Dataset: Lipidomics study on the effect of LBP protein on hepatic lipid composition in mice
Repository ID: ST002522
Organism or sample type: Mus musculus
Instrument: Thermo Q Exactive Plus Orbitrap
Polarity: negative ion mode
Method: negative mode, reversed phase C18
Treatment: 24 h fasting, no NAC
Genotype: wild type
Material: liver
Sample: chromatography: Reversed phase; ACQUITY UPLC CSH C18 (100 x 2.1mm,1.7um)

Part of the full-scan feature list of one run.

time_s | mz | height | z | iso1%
787 | 985.6393 | 1.2e5 | 1 | 50
789 | 1063.6553 | 2.9e5 | 1 | 57
789 | 1052.7689 | 1.6e5 | - | -
789 | 976.7390 | 1.0e5 | 1 | 83
789 | 1057.6385 | 6.5e4 | - | -
790 | 656.5764 | 6.2e5 | - | -
790 | 810.6388 | 8.0e4 | - | -
790 | 1053.6267 | 7.6e4 | - | -
790 | 1199.6302 | 7.1e4 | - | -
791 | 654.6050 | 3.8e5 | 1 | 38
791 | 624.5939 | 1.3e5 | - | -
791 | 1131.6410 | 1.3e5 | 1 | 72
791 | 832.6647 | 9.7e4 | - | -
791 | 367.9062 | 6.8e4 | - | -
793 | 724.6453 | 1.7e5 | - | -
794 | 791.5381 | 3.1e5 | 1 | 59
794 | 914.6885 | 3.1e5 | 1 | 52
794 | 784.6204 | 2.0e5 | - | -
794 | 227.1285 | 1.2e5 | - | -
796 | 771.6399 | 5.8e5 | 1 | 41
796 | 736.6459 | 4.8e5 | 1 | 54
796 | 734.6303 | 4.1e5 | - | -
796 | 1302.2217 | 3.8e5 | 1 | 100
796 | 1330.2104 | 3.7e5 | 1 | 93
796 | 726.5391 | 3.7e5 | 1 | 51
796 | 718.6153 | 3.6e5 | 1 | 64
796 | 735.6323 | 3.2e5 | - | -
796 | 774.5269 | 3.1e5 | - | -
796 | 940.8003 | 2.9e5 | - | -
796 | 729.5432 | 2.6e5 | - | -
796 | 786.6286 | 2.6e5 | - | -
796 | 778.6584 | 2.3e5 | - | -
796 | 787.5447 | 2.1e5 | 1 | 74
796 | 730.6482 | 1.7e5 | - | -
796 | 676.6245 | 1.5e5 | - | -
797 | 301.2245 | 5.1e5 | - | -
797 | 941.8022 | 2.9e5 | - | -
798 | 1314.2256 | 4.9e5 | - | -
798 | 717.6174 | 1.2e5 | - | -
798 | 211.0970 | 9.1e4 | - | -
800 | 666.9276 | 2.9e5 | - | -
800 | 1316.2306 | 2.8e5 | - | -
800 | 800.6178 | 2.0e5 | - | -
800 | 242.9432 | 1.5e5 | - | -
800 | 752.6417 | 1.3e5 | - | -
800 | 446.9059 | 1.2e5 | - | -
800 | 309.2070 | 9.5e4 | - | -
800 | 207.1385 | 8.8e4 | - | -
801 | 1288.2095 | 7.1e5 | 1 | 80
801 | 708.6159 | 3.4e5 | - | -
801 | 1278.1824 | 2.4e5 | 1 | 126
801 | 520.9101 | 2.3e5 | - | -
802 | 748.5118 | 2.6e5 | 1 | 48
802 | 702.5235 | 2.4e5 | 1 | 65
802 | 778.5884 | 2.2e5 | - | -
802 | 700.5257 | 2.1e5 | - | -
802 | 765.5223 | 2.1e5 | - | -
802 | 1083.7640 | 1.5e5 | - | -
804 | 992.6650 | 4.8e5 | 1 | 53
804 | 718.6373 | 4.8e5 | - | -
804 | 810.6811 | 2.7e5 | 1 | 66
804 | 696.6133 | 1.9e5 | - | -
804 | 704.6313 | 1.6e5 | - | -
804 | 214.1723 | 1.5e5 | - | -
805 | 970.6671 | 2.2e5 | - | -
805 | 1190.7689 | 9.1e4 | - | -
806 | 1028.7697 | 4.3e5 | 1 | 62
806 | 728.6412 | 3.1e5 | - | -
806 | 929.6936 | 1.7e5 | 1 | 62
806 | 730.6479 | 1.2e5 | - | -
806 | 763.6181 | 7.3e4 | - | -
808 | 1032.7583 | 3.0e5 | 1 | 80
808 | 718.6136 | 1.7e5 | - | -
808 | 693.5532 | 9.7e4 | - | -
808 | 997.6813 | 7.1e4 | - | -
809 | 670.5823 | 7.9e5 | 1 | 40
809 | 711.6153 | 4.3e5 | - | -
809 | 692.5632 | 1.3e5 | - | -
809 | 786.6286 | 1.0e5 | 1 | 63
809 | 737.6493 | 9.6e4 | - | -
809 | 792.5449 | 8.7e4 | - | -
809 | 746.6324 | 7.4e4 | - | -
809 | 788.5470 | 6.3e4 | - | -
809 | 781.5104 | 6.0e4 | - | -
810 | 726.5409 | 1.9e5 | 1 | 40
810 | 775.5298 | 9.9e4 | - | -
810 | 836.5392 | 6.1e4 | - | -
810 | 363.8758 | 5.9e4 | - | -
812 | 905.7344 | 6.0e4 | - | -
813 | 941.6953 | 5.3e5 | 1 | 58
813 | 1009.6836 | 1.8e5 | 1 | 57
813 | 826.6332 | 1.2e5 | 1 | 48
813 | 1123.7794 | 1.1e5 | - | -
813 | 1077.6701 | 9.1e4 | - | -
813 | 1145.6581 | 5.7e4 | - | -
815 | 863.6774 | 3.1e5 | 1 | 55
815 | 361.1634 | 2.3e5 | 1 | 17
815 | 714.6076 | 1.2e5 | - | -
815 | 890.6983 | 9.8e4 | 1 | 68
815 | 813.6847 | 9.0e4 | - | -
815 | 276.0520 | 8.3e4 | - | -
815 | 294.9516 | 6.8e4 | - | -
816 | 265.1478 | 9.8e5 | 1 | 11
816 | 706.6367 | 6.6e5 | - | -
816 | 316.9477 | 5.1e5 | - | -
816 | 208.0646 | 3.8e5 | - | -
816 | 367.9064 | 3.0e5 | 1 | 16
816 | 696.6076 | 2.0e5 | - | -
816 | 378.9183 | 1.8e5 | - | -
816 | 206.9722 | 1.7e5 | - | -
816 | 435.8938 | 1.3e5 | - | -
816 | 333.1352 | 1.1e5 | - | -
816 | 377.2728 | 1.1e5 | - | -
816 | 242.9433 | 1.1e5 | - | -
816 | 1059.7639 | 1.0e5 | 1 | 75
816 | 310.9309 | 9.5e4 | - | -
816 | 503.8814 | 9.1e4 | - | -
816 | 396.8910 | 8.8e4 | - | -
816 | 226.9659 | 7.9e4 | - | -
816 | 1209.7311 | 7.4e4 | 1 | 52
816 | 387.1144 | 7.0e4 | - | -
816 | 325.2172 | 6.9e4 | - | -
816 | 362.9407 | 6.4e4 | - | -
816 | 256.9549 | 5.8e4 | - | -
817 | 1004.7707 | 1.7e5 | 1 | 59
817 | 960.7436 | 1.3e5 | 1 | 78
817 | 986.7593 | 1.1e5 | 1 | 64
817 | 848.6768 | 1.1e5 | - | -
817 | 778.5604 | 7.8e4 | - | -
817 | 378.1534 | 5.8e4 | - | -
819 | 766.5395 | 5.9e5 | 1 | 44
819 | 762.5075 | 5.9e5 | 1 | 50
819 | 885.5507 | 3.5e5 | 1 | 53
819 | 1009.7487 | 3.3e5 | 1 | 60
819 | 733.6462 | 2.9e5 | 1 | 44
819 | 851.5642 | 2.6e5 | 1 | 50
819 | 854.5925 | 2.3e5 | 1 | 45
819 | 738.5081 | 2.2e5 | 1 | 42
819 | 791.5417 | 1.7e5 | - | -
819 | 648.6293 | 1.6e5 | - | -
819 | 828.5740 | 1.5e5 | 1 | 32
819 | 714.5082 | 1.4e5 | - | -
819 | 831.5962 | 1.4e5 | - | -
819 | 805.5796 | 1.3e5 | - | -
819 | 742.5396 | 1.2e5 | - | -
819 | 730.5545 | 1.1e5 | - | -
819 | 878.5918 | 1.1e5 | 1 | 45
819 | 788.5229 | 9.5e4 | - | -
819 | 582.5105 | 6.6e4 | - | -
819 | 830.4969 | 6.2e4 | - | -
819 | 894.5485 | 5.8e4 | 1 | 58
820 | 808.6133 | 7.4e5 | 1 | 58
820 | 762.6231 | 6.9e5 | 1 | 48
820 | 870.5484 | 8.9e4 | 1 | 57
820 | 722.6307 | 8.6e4 | - | -
820 | 776.5425 | 8.0e4 | - | -
820 | 918.5489 | 6.2e4 | - | -
821 | 719.6308 | 3.7e5 | 1 | 61
821 | 634.6143 | 2.5e5 | - | -
823 | 782.5978 | 8.1e5 | 1 | 60
823 | 736.6080 | 8.0e5 | 1 | 49
823 | 1028.7701 | 2.8e5 | 1 | 66
823 | 870.7041 | 1.8e5 | - | -
823 | 622.6133 | 8.4e4 | - | -
823 | 704.5403 | 8.2e4 | - | -
823 | 924.7100 | 7.9e4 | 1 | 45
824 | 811.6232 | 1.5e5 | 1 | 54
824 | 738.6610 | 1.2e5 | 1 | 55
826 | 820.6139 | 9.8e5 | 1 | 61
826 | 774.6244 | 9.7e5 | 1 | 50
826 | 857.6757 | 1.5e5 | - | -
826 | 745.6456 | 1.2e5 | 1 | 56
826 | 788.5430 | 9.9e4 | - | -
826 | 743.5439 | 6.6e4 | 1 | 51
827 | 780.6350 | 8.0e5 | 1 | 51
827 | 826.6243 | 6.1e5 | 1 | 56
827 | 729.6373 | 4.6e5 | 1 | 49
827 | 1054.7852 | 1.0e5 | 1 | 79
827 | 751.6583 | 9.3e4 | - | -
827 | 1123.7805 | 8.8e4 | 1 | 78
827 | 768.5466 | 8.3e4 | - | -
827 | 215.0216 | 7.1e4 | - | -
829 | 702.6179 | 9.8e5 | 1 | 49
829 | 1035.7647 | 2.0e5 | 1 | 62
829 | 784.6254 | 6.9e4 | - | -
830 | 714.5409 | 4.1e5 | 1 | 59
830 | 207.0659 | 9.2e4 | - | -
830 | 214.9973 | 7.0e4 | - | -
830 | 806.4983 | 6.9e4 | - | -
831 | 719.6304 | 9.5e5 | 1 | 65
831 | 762.5277 | 4.6e5 | 1 | 35
831 | 792.6030 | 4.2e5 | 1 | 46
831 | 928.7981 | 2.9e5 | 1 | 67
831 | 718.6458 | 2.4e5 | - | -
831 | 1316.2418 | 2.4e5 | 1 | 100
831 | 722.6308 | 2.3e5 | - | -
831 | 1278.2208 | 2.2e5 | 1 | 63
831 | 1306.2137 | 2.1e5 | 1 | 117
831 | 708.6136 | 2.0e5 | - | -
831 | 779.5361 | 1.9e5 | 1 | 58
831 | 775.5427 | 1.7e5 | - | -
831 | 900.7698 | 1.7e5 | 1 | 47
831 | 680.2871 | 1.6e5 | - | -
831 | 776.5439 | 1.5e5 | - | -
831 | 843.5295 | 1.1e5 | - | -
831 | 766.6577 | 9.7e4 | - | -
831 | 693.5949 | 8.3e4 | - | -
831 | 510.8814 | 7.2e4 | - | -
831 | 249.1494 | 6.1e4 | - | -
833 | 724.6492 | 3.2e5 | 1 | 50
833 | 311.2227 | 1.8e5 | - | -
833 | 680.9324 | 1.1e5 | - | -
833 | 734.5380 | 1.1e5 | - | -
833 | 390.8700 | 1.0e5 | - | -
833 | 272.2310 | 8.0e4 | - | -
833 | 391.2256 | 8.0e4 | - | -
833 | 832.5101 | 7.9e4 | - | -
833 | 267.1965 | 7.7e4 | - | -
833 | 938.6936 | 6.9e4 | - | -
833 | 812.5385 | 6.7e4 | - | -
833 | 214.1445 | 6.1e4 | - | -
833 | 313.2018 | 6.1e4 | - | -
833 | 255.1600 | 5.9e4 | - | -
833 | 858.5256 | 5.7e4 | - | -
834 | 870.7032 | 3.8e5 | 1 | 82
834 | 769.5087 | 1.5e5 | 1 | 43
834 | 734.6313 | 8.6e4 | - | -
837 | 890.6860 | 2.0e5 | 1 | 59
837 | 1046.7737 | 2.0e5 | 1 | 54
837 | 742.6565 | 7.3e4 | - | -
837 | 852.5713 | 7.3e4 | - | -
838 | 710.6318 | 2.7e5 | - | -
838 | 820.6142 | 1.4e5 | 1 | 64
838 | 786.6388 | 9.7e4 | 1 | 59
838 | 760.6076 | 6.8e4 | - | -
840 | 696.6074 | 4.8e5 | - | -
840 | 1004.7706 | 3.9e5 | 1 | 74
840 | 683.5948 | 1.9e5 | - | -
840 | 682.5917 | 1.9e5 | - | -
840 | 555.4785 | 1.6e5 | - | -
840 | 221.1543 | 1.5e5 | - | -
840 | 657.5797 | 6.9e4 | - | -
840 | 805.6229 | 6.6e4 | - | -
841 | 248.9611 | 5.1e5 | 1 | 4
841 | 712.5788 | 2.7e5 | - | -
841 | 723.4884 | 1.9e5 | 1 | 60
841 | 659.5399 | 1.8e5 | - | -
841 | 781.5617 | 8.3e4 | 1 | 58
841 | 916.7037 | 7.9e4 | - | -
841 | 238.9315 | 7.5e4 | - | -
841 | 491.3592 | 6.7e4 | - | -
841 | 1085.7799 | 6.5e4 | 1 | 79
841 | 798.4450 | 6.4e4 | - | -
841 | 785.4488 | 6.3e4 | - | -
841 | 362.9405 | 5.9e4 | - | -
842 | 779.5989 | 2.0e5 | 1 | 52
842 | 801.4427 | 8.6e4 | - | -
842 | 294.9504 | 8.3e4 | - | -
842 | 799.4434 | 6.3e4 | 1 | 73
844 | 887.7230 | 5.5e5 | 1 | 59
844 | 955.7107 | 9.3e4 | 1 | 52
845 | 1030.7859 | 1.9e5 | 1 | 72
845 | 739.5914 | 9.0e4 | 1 | 47
847 | 1124.3769 | 6.9e4 | - | -
849 | 678.6415 | 4.9e5 | 1 | 48
851 | 980.7708 | 9.7e4 | 1 | 55
852 | 672.6086 | 6.0e5 | 1 | 40
852 | 796.6135 | 4.0e5 | 1 | 55
852 | 750.6233 | 3.5e5 | 1 | 49
852 | 699.6258 | 3.2e5 | 1 | 47
852 | 669.6157 | 6.7e4 | - | -
854 | 652.6254 | 3.3e5 | 1 | 46
854 | 642.5971 | 1.0e5 | - | -
854 | 204.9399 | 7.1e4 | - | -
855 | 710.6234 | 6.0e5 | - | -
855 | 737.6444 | 3.9e5 | - | -
855 | 834.6295 | 3.5e5 | - | -
855 | 789.6447 | 1.5e5 | - | -
856 | 682.5940 | 6.6e4 | - | -
858 | 726.6610 | 3.3e5 | 1 | 43
858 | 828.6507 | 1.6e5 | - | -
859 | 776.5413 | 4.0e5 | 1 | 45
859 | 807.6215 | 1.7e5 | - | -
859 | 656.8856 | 1.1e5 | - | -
861 | 728.5557 | 5.5e5 | 1 | 62
861 | 1306.2536 | 5.0e5 | 1 | 70
861 | 1344.2715 | 4.5e5 | 1 | 128
861 | 452.9226 | 4.5e5 | - | -
861 | 738.6608 | 4.0e5 | 1 | 52
861 | 520.9094 | 3.9e5 | - | -
861 | 384.9354 | 3.7e5 | - | -
861 | 942.8147 | 3.6e5 | 1 | 61
861 | 789.5623 | 3.0e5 | - | -
861 | 788.6421 | 2.8e5 | - | -
861 | 914.7833 | 2.7e5 | 1 | 55
861 | 793.5553 | 2.6e5 | 1 | 63
861 | 732.6621 | 2.5e5 | - | -
861 | 446.9059 | 1.9e5 | - | -
861 | 722.6310 | 1.8e5 | 1 | 70
861 | 745.6461 | 1.7e5 | 1 | 72
861 | 763.5114 | 1.6e5 | - | -
861 | 748.5570 | 1.4e5 | - | -
861 | 216.0062 | 1.4e5 | - | -
861 | 341.2695 | 1.4e5 | - | -
861 | 763.6867 | 1.4e5 | - | -
861 | 724.6434 | 1.3e5 | - | -
861 | 468.8954 | 1.3e5 | - | -
861 | 778.6556 | 1.2e5 | - | -
861 | 229.1441 | 1.2e5 | - | -
861 | 514.8930 | 1.1e5 | - | -
861 | 442.8936 | 1.1e5 | - | -
861 | 243.1599 | 1.1e5 | - | -
861 | 202.1536 | 1.1e5 | - | -
861 | 536.8850 | 1.0e5 | - | -
861 | 307.0357 | 9.1e4 | - | -
861 | 221.1179 | 8.2e4 | - | -
861 | 314.2417 | 7.9e4 | - | -
861 | 202.1585 | 7.2e4 | - | -
861 | 429.2857 | 7.0e4 | - | -
862 | 1334.2444 | 4.0e5 | 1 | 89
862 | 694.3093 | 2.8e5 | - | -
862 | 736.6464 | 2.6e5 | - | -
862 | 720.6302 | 2.6e5 | - | -
862 | 694.9792 | 2.3e5 | - | -
862 | 588.8976 | 2.2e5 | - | -
862 | 582.8818 | 1.5e5 | - | -
862 | 299.2590 | 1.5e5 | - | -
862 | 306.9189 | 1.4e5 | - | -
862 | 604.8745 | 1.3e5 | - | -
862 | 291.0410 | 1.3e5 | - | -
862 | 780.6698 | 1.3e5 | - | -
862 | 396.8913 | 1.1e5 | - | -
862 | 748.6481 | 1.0e5 | - | -
862 | 257.9390 | 1.0e5 | - | -
862 | 243.1963 | 9.9e4 | - | -
862 | 374.9064 | 9.0e4 | - | -
862 | 287.2227 | 8.1e4 | - | -
862 | 277.1439 | 7.3e4 | - | -
863 | 806.6217 | 3.6e5 | - | -
863 | 301.2194 | 2.7e5 | - | -
863 | 216.9967 | 2.0e5 | - | -
863 | 295.2276 | 1.8e5 | - | -
863 | 400.9096 | 1.1e5 | - | -
863 | 228.1602 | 1.1e5 | - | -
863 | 443.3014 | 9.6e4 | - | -
863 | 223.1336 | 9.2e4 | - | -
863 | 207.1022 | 6.2e4 | - | -
865 | 783.5266 | 1.5e5 | 1 | 47
865 | 229.0252 | 9.3e4 | - | -
866 | 756.6729 | 9.4e4 | - | -
866 | 1188.7536 | 6.0e4 | - | -
867 | 698.6133 | 1.7e5 | 1 | 50
867 | 1037.7816 | 1.2e5 | 1 | 74
867 | 988.7757 | 1.2e5 | 1 | 78
867 | 1011.7651 | 7.9e4 | 1 | 51
867 | 1124.3766 | 6.9e4 | - | -
867 | 805.5789 | 6.3e4 | - | -
869 | 721.6574 | 8.2e4 | - | -
869 | 855.5957 | 6.4e4 | - | -
873 | 794.6231 | 4.3e5 | 1 | 56
873 | 367.9063 | 1.8e5 | 1 | 16
873 | 361.1634 | 1.2e5 | - | -
873 | 435.8939 | 1.2e5 | - | -
873 | 503.8816 | 8.1e4 | - | -
873 | 310.9310 | 8.0e4 | - | -
873 | 238.9314 | 7.1e4 | - | -
873 | 429.1508 | 7.0e4 | - | -
873 | 362.9407 | 6.2e4 | - | -
873 | 578.8698 | 5.7e4 | - | -
874 | 215.0216 | 8.3e4 | - | -
874 | 831.6606 | 6.6e4 | - | -
876 | 294.9502 | 1.2e5 | - | -
876 | 243.9529 | 5.9e4 | - | -
877 | 215.0189 | 5.9e4 | - | -
879 | 725.6420 | 9.0e5 | 1 | 49
879 | 822.6295 | 8.3e5 | 1 | 57
879 | 776.6391 | 5.7e5 | 1 | 52
879 | 1419.9338 | 1.7e5 | 1 | 87
879 | 747.6619 | 9.7e4 | - | -
880 | 713.6415 | 8.5e5 | 1 | 42
880 | 810.6286 | 6.2e5 | 1 | 67
880 | 764.6389 | 4.5e5 | 1 | 49
880 | 1467.9299 | 2.3e5 | 1 | 93
880 | 735.6625 | 8.6e4 | - | -
880 | 870.5482 | 6.0e4 | - | -
881 | 1445.9486 | 1.0e6 | 1 | 90
881 | 666.6417 | 2.1e5 | 1 | 47
881 | 1535.9196 | 8.1e4 | 1 | 101
884 | 740.6782 | 1.5e5 | 1 | 51
886 | 1032.8021 | 1.0e5 | 1 | 61
886 | 892.7401 | 7.3e4 | - | -
887 | 776.6391 | 9.1e5 | 1 | 54
887 | 1517.9469 | 2.1e5 | 1 | 106
887 | 747.6620 | 1.9e5 | 1 | 52
887 | 662.6453 | 1.1e5 | 1 | 53
887 | 744.5722 | 9.6e4 | - | -
887 | 742.5723 | 8.9e4 | - | -
887 | 1585.9349 | 7.6e4 | 1 | 91
887 | 820.6348 | 6.7e4 | - | -
891 | 1433.9509 | 8.3e4 | 1 | 74
